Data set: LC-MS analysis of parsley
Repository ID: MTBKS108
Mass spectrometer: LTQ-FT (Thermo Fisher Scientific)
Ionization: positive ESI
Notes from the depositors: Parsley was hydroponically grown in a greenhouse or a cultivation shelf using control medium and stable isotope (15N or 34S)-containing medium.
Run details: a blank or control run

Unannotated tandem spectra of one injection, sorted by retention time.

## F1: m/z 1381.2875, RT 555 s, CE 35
strong (>30%): 1367.1504

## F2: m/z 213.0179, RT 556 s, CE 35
strong (>30%): 171.9460 177.1426 195.0878
medium (5-30%): 87.9912 94.9996 110.9812 121.0886 136.9278 153.0271 157.1253 189.8376 192.2348 201.2478
weak (<5%): 181.0200

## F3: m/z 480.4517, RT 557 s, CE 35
strong (>30%): 332.0984 350.9764 457.2423 459.1351 462.3936
medium (5-30%): 331.1817 335.0883 390.8910 421.1793 422.1058 431.6866 433.9363 438.4809 460.7207

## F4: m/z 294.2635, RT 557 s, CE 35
strong (>30%): 249.0887
weak (<5%): 235.1462 252.7914 276.0142

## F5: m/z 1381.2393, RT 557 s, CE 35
strong (>30%): 1238.2379

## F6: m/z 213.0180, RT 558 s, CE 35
strong (>30%): 166.7991 171.8943 195.1254
medium (5-30%): 87.8981 94.8895 96.9918 99.0124 108.8738 125.1211 138.9776 153.0943 168.8412 177.1587 180.9065

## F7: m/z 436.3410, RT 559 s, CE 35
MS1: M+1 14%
strong (>30%): 390.9500
weak (<5%): 149.1243 260.3223 394.3531

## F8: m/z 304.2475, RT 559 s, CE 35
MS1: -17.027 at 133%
strong (>30%): 262.9039 286.1044 286.9565
medium (5-30%): 198.9295 244.9212 258.0067 259.0729 263.8732 280.7849
weak (<5%): 240.9182 274.1026 277.1029 282.8474 292.8073

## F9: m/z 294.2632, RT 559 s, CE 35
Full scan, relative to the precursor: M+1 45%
strong (>30%): 249.0058
medium (5-30%): 252.9391
weak (<5%): 173.1264 235.0874 275.8770

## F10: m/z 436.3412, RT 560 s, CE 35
strong (>30%): 390.9792
weak (<5%): 148.9851 260.8105 279.0252 394.7624 418.1452

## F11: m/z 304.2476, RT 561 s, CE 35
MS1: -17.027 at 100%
strong (>30%): 262.8322 286.8155
medium (5-30%): 198.9522 241.0464 244.9306 259.1164 263.9677 285.9328
weak (<5%): 248.0756 260.9589 281.8817 287.8407 293.8499 295.9936

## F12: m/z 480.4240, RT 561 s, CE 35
strong (>30%): 434.8642 438.9485 451.1831 459.6693 476.5711
medium (5-30%): 191.0962 348.9457 349.6510 378.1501 389.2120 437.0336 438.2378 462.0800 463.0668

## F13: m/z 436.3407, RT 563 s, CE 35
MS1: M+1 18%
strong (>30%): 391.0522
weak (<5%): 149.0722 278.9299 377.0153 377.9939 389.2385 390.1363

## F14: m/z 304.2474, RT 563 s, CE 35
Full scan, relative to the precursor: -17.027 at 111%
strong (>30%): 262.9835 286.7770
medium (5-30%): 245.0212 258.0922 258.9053 285.9784
weak (<5%): 183.0792 198.9217 234.8759 242.2550 248.1220 262.0228 263.9336 283.0007

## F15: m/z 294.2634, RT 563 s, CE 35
strong (>30%): 248.9989
weak (<5%): 172.8999 252.8810 275.9511

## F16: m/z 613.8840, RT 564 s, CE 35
strong (>30%): 356.2008 479.0913 482.9091 568.2007
medium (5-30%): 358.1400

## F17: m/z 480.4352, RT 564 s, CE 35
strong (>30%): 434.1335
medium (5-30%): 289.8661 366.3448 391.1961 406.4875 450.2761 456.0183 458.4990 461.8747 462.8223 464.6716

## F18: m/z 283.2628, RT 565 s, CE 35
strong (>30%): 247.2935 265.2673
medium (5-30%): 95.0255 96.9950 109.1089 135.0475 149.1248 151.1581 163.0783 177.1853 237.0456 241.2787 242.0120 267.0307

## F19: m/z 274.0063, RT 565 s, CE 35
strong (>30%): 214.9118 227.8848
medium (5-30%): 149.0019 160.8523 201.2503 203.0793 211.0901 231.1537 233.0948 245.7780 250.8781 256.0515 260.0419
weak (<5%): 136.0901

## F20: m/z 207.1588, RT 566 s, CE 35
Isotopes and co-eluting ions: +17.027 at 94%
strong (>30%): 133.0148 151.0039
medium (5-30%): 88.9941 145.0272 189.1719
weak (<5%): 107.0413 123.0759 147.9321 149.0740 160.9867 163.0625 166.0234 190.9528

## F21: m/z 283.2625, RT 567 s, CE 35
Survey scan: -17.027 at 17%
strong (>30%): 265.1368
medium (5-30%): 94.9984 96.9505 109.0089 121.0625 123.1002 135.0927 136.9983 149.1016 151.0532 163.0522 241.1410 242.0284 267.0382

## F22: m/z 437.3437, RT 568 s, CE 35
strong (>30%): 391.9477
medium (5-30%): 390.9620 395.9997 418.9429
weak (<5%): 150.1307 280.0876 386.6974 412.1996 425.7133

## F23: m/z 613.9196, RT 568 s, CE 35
strong (>30%): 355.0480 452.0060 596.9734
medium (5-30%): 222.9300 266.9724 357.1731 578.4001 595.9383

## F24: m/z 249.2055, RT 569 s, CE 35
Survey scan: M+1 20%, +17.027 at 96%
strong (>30%): 172.9177
medium (5-30%): 100.8639 115.0140 116.9020 174.9704 230.9093
weak (<5%): 132.9397 135.1287 158.9639 192.9916 202.9696 208.0621 221.0352

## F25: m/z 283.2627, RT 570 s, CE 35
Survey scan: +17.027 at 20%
strong (>30%): 247.2231 265.1757
medium (5-30%): 94.9040 109.0100 121.0518 135.1539 137.0549 149.1778 151.1021 237.0797 241.2742 267.0783
weak (<5%): 111.1107 242.0878

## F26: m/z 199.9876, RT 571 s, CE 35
strong (>30%): 158.8761
weak (<5%): 82.9293 84.0493 95.0426 96.9395 98.0618 111.0216 163.1451 176.9411 181.1774 181.9764 182.9976

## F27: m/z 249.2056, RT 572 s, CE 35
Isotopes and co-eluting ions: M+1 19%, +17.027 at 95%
strong (>30%): 114.9355 172.9555
medium (5-30%): 100.9305 116.9703 175.0485 231.0025
weak (<5%): 133.0326 158.9422 192.9951 202.9867 208.0977

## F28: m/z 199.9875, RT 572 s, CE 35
strong (>30%): 158.8518
weak (<5%): 82.9381 98.0788 111.1462 112.0522 115.0240 122.0536 176.9127 182.0844 183.0684

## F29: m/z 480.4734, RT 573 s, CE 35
strong (>30%): 424.8398 433.7613 452.6811 462.7941 465.0551
medium (5-30%): 294.9796 306.0812 383.8902 391.0358 391.8857 393.1635 401.1096 439.6570

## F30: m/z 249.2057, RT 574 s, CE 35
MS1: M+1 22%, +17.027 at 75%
strong (>30%): 114.9076 173.0437
medium (5-30%): 116.8911 175.0681 230.8986
weak (<5%): 101.0676 133.0233 159.0669 190.9368 192.9198 203.0293 207.0490 220.9377

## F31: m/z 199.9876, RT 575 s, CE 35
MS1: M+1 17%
strong (>30%): 158.9357
weak (<5%): 82.9586 84.0445 94.0141 95.9474 97.0113 98.0031 107.9946 111.9050 121.8908 181.0795 182.1159 183.0593

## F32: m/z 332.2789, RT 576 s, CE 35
strong (>30%): 287.0696 313.8825
medium (5-30%): 141.0646 168.9384 199.2466 253.1420 269.2092 273.2344 277.9354 286.1003 289.9285 290.8157 296.2708 314.8629

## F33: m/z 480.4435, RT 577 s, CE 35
strong (>30%): 438.7113
medium (5-30%): 306.3174 359.9812 390.8554 392.9747 417.3120 441.5309 462.1237 463.1923

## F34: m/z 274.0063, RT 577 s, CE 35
strong (>30%): 189.0731 228.1080 228.8924 232.8825 242.8436 250.8894 255.7768
medium (5-30%): 121.0335 148.8380 174.9064 190.1908 229.8452 232.1627 257.0607

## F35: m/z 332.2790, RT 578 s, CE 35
strong (>30%): 313.9653
medium (5-30%): 139.8147 197.8902 265.9156 269.2763 286.8549 291.0132 291.9001 315.0940
weak (<5%): 127.9180 255.8130 289.8524 297.1262 317.8006

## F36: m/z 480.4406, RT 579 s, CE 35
strong (>30%): 457.2998 462.0366 462.6625 466.0349 476.4893
medium (5-30%): 433.9222 438.8530

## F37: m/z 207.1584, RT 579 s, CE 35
strong (>30%): 133.0016 145.0979 150.9950
medium (5-30%): 88.9741 189.0923
weak (<5%): 95.1019 107.0841 119.0228 123.0256 161.0812 165.0538 165.8455 178.8072 191.1501

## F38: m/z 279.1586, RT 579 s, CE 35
strong (>30%): 204.9121
medium (5-30%): 148.9547 166.9159 261.0208
weak (<5%): 94.9179 107.1009 181.0247 195.0666 207.0483 219.8545 221.0442 223.0026 232.9334 238.0406

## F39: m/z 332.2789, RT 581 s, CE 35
strong (>30%): 273.0869 290.9749 313.8262
medium (5-30%): 191.1808 229.2471 256.3230 274.8844 284.8714 285.9992 287.2358 289.0361 308.8382 317.0834 318.1429

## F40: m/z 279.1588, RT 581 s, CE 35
strong (>30%): 148.9173 204.8313
medium (5-30%): 167.0122 218.9883 221.1290 238.0034 261.1228
weak (<5%): 134.9031 173.1586 200.8382 219.8763 222.9248 232.7780 243.2979

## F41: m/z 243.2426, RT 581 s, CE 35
strong (>30%): 198.1954 201.9484 225.2868
medium (5-30%): 135.0290 152.9789 162.9756 197.1091 200.2213 200.9806 207.1667
weak (<5%): 96.8531 113.0533 183.1607 214.9870

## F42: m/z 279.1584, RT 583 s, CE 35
strong (>30%): 149.0339 204.8475
medium (5-30%): 166.9640 221.1032 237.8929 260.8844
weak (<5%): 135.0982 145.1267 173.1674 219.1435 219.9675 235.1026 243.1950 255.1323

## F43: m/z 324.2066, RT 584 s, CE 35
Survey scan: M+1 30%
strong (>30%): 268.1666 269.1752
weak (<5%): 212.0830 213.1528 279.0345 280.0253 282.8820 283.9847 307.0911

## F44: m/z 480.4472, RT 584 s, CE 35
strong (>30%): 264.2620 378.9333 439.8064 465.8848
medium (5-30%): 267.0015 382.0610 392.7197 421.9724 424.1122 439.1131 461.8947

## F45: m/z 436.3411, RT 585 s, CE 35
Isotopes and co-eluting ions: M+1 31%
strong (>30%): 391.1347
weak (<5%): 148.8622 278.7999 417.9776

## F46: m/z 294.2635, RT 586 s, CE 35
strong (>30%): 249.1578
weak (<5%): 252.9068 253.8326 276.0134

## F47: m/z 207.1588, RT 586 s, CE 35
strong (>30%): 133.0520 151.0423
medium (5-30%): 88.9754 145.0382 189.1402
weak (<5%): 100.9685 119.0456 123.0959 147.0333 161.0372 163.0263 165.0811 165.9637 186.1175

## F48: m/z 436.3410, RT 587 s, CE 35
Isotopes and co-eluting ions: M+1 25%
strong (>30%): 390.9917
weak (<5%): 148.9836 260.1357 279.0385 390.3276

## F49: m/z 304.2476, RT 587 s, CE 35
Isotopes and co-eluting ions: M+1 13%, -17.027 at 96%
strong (>30%): 262.8311 286.3252 287.0483
medium (5-30%): 199.1062 240.7874 258.0070 258.9707 263.8351 280.7897
weak (<5%): 138.0976 183.1075 222.9104 283.1838 284.7416

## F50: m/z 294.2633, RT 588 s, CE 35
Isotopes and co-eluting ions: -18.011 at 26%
strong (>30%): 249.0773
weak (<5%): 173.0905 252.9080 275.9567

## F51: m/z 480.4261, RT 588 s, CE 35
strong (>30%): 417.8901 434.0478 434.9827 436.7435 456.0502 461.9825
medium (5-30%): 299.2896 328.9663 388.1369 409.9235 421.2923 459.1056

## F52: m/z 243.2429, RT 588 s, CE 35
strong (>30%): 198.1716 201.9803 225.1586
medium (5-30%): 152.8722 172.9438 182.9295 197.2054 199.1262 200.9759 226.8006
weak (<5%): 135.0250 185.0990 186.9077 211.0604

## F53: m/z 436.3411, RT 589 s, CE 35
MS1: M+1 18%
strong (>30%): 391.1610
weak (<5%): 149.1147 279.0296 394.9623

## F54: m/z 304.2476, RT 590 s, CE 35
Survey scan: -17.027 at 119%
strong (>30%): 262.9175 286.1794 286.9605
medium (5-30%): 199.2175 257.9243 258.9652 263.8744 280.6967
weak (<5%): 165.9244 188.0446 191.0493 231.0854 256.8102 285.3287

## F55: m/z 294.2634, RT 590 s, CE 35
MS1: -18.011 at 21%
strong (>30%): 249.0609
weak (<5%): 173.0266 252.8428 276.0756

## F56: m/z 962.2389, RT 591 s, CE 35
strong (>30%): 920.1247 926.8085

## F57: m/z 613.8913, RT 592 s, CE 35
strong (>30%): 358.1457 555.0576 584.8837 585.5049 590.5807 594.1017 595.4934 597.3869
medium (5-30%): 269.0164 356.7128 557.2937 572.6039

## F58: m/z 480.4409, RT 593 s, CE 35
strong (>30%): 363.8911 434.0273 436.8346 439.1797 448.1478 456.3105 462.0400

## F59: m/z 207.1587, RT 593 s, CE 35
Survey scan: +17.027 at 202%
strong (>30%): 133.0161 145.0729 151.0088
medium (5-30%): 88.9692 189.1839
weak (<5%): 62.9161 100.8596 107.0296 123.1248 136.8966 160.9779 163.1546 166.0247 179.0383

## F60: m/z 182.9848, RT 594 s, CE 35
strong (>30%): 141.8434
weak (<5%): 104.9557 123.0416 138.9078 165.0636
